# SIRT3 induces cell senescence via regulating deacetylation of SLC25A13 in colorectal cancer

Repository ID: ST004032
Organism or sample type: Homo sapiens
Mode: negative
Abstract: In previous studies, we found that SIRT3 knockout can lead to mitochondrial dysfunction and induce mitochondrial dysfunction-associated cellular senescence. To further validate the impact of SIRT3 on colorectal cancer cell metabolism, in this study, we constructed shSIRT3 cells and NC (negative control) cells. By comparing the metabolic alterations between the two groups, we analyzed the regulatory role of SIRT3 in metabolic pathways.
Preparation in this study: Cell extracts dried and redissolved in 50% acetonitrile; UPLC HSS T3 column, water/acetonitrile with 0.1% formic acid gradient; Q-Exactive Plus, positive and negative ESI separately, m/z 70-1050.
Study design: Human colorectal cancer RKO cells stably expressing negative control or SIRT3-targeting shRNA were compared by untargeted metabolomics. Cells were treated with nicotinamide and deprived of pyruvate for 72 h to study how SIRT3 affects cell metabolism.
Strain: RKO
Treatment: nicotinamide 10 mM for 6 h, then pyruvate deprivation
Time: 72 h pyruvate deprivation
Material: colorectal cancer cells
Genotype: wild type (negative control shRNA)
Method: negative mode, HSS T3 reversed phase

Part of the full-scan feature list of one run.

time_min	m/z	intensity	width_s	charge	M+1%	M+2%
3.87	174.021	1.7e5	12	-	-	-
3.88	368.929	2.0e5	8	-	-	-
3.88	312.051	1.8e5	14	-	-	-
3.88	112.021	1.7e5	27	-	-	-
3.88	281.042	1.7e5	22	-	-	-
3.90	282.038	3.6e5	26	-	-	-
3.90	401.907	2.1e5	16	-	-	-
3.90	148.061	1.7e5	11	-	-	-
3.92	90.026	8.8e5	20	-	-	-
3.92	129.054	6.0e5	305	-	-	-
3.92	152.033	5.0e5	22	-	-	-
3.92	94.028	1.8e5	41	-	-	-
3.94	131.033	9.1e5	83	-	-	-
3.94	142.049	8.6e5	6	-	-	-
3.94	333.093	7.1e5	22	1	14	-
3.94	305.061	2.9e5	15	-	-	-
3.95	133.049	1.8e6	11	1	7	-
3.95	127.013	1.5e6	110	-	-	-
3.95	124.038	4.3e5	380	-	-	-
3.95	319.077	2.4e5	23	-	-	-
3.97	134.045	1.8e6	13	-	-	-
3.97	333.056	1.7e6	25	1	17	-
3.97	341.037	1.4e6	22	-	-	-
3.97	342.985	5.3e5	22	-	-	-
3.97	377.118	4.1e5	17	-	-	-
3.97	546.601	3.1e5	17	2	43	-
3.97	383.056	2.0e5	16	-	-	-
3.97	360.997	1.7e5	22	-	-	-
3.99	275.051	4.0e5	17	-	-	-
3.99	540.040	3.8e5	16	-	-	-
3.99	344.986	3.7e5	16	-	-	-
3.99	153.054	3.2e5	143	-	-	-
3.99	455.970	3.1e5	23	-	-	-
3.99	379.035	2.6e5	22	-	-	-
3.99	390.991	1.9e5	9	-	-	-
4.00	311.048	1.7e6	26	1	12	-
4.00	407.896	8.4e5	26	-	-	-
4.00	200.055	7.0e5	27	-	-	-
4.00	244.058	3.6e5	19	-	-	-
4.00	277.067	2.0e5	17	-	-	-
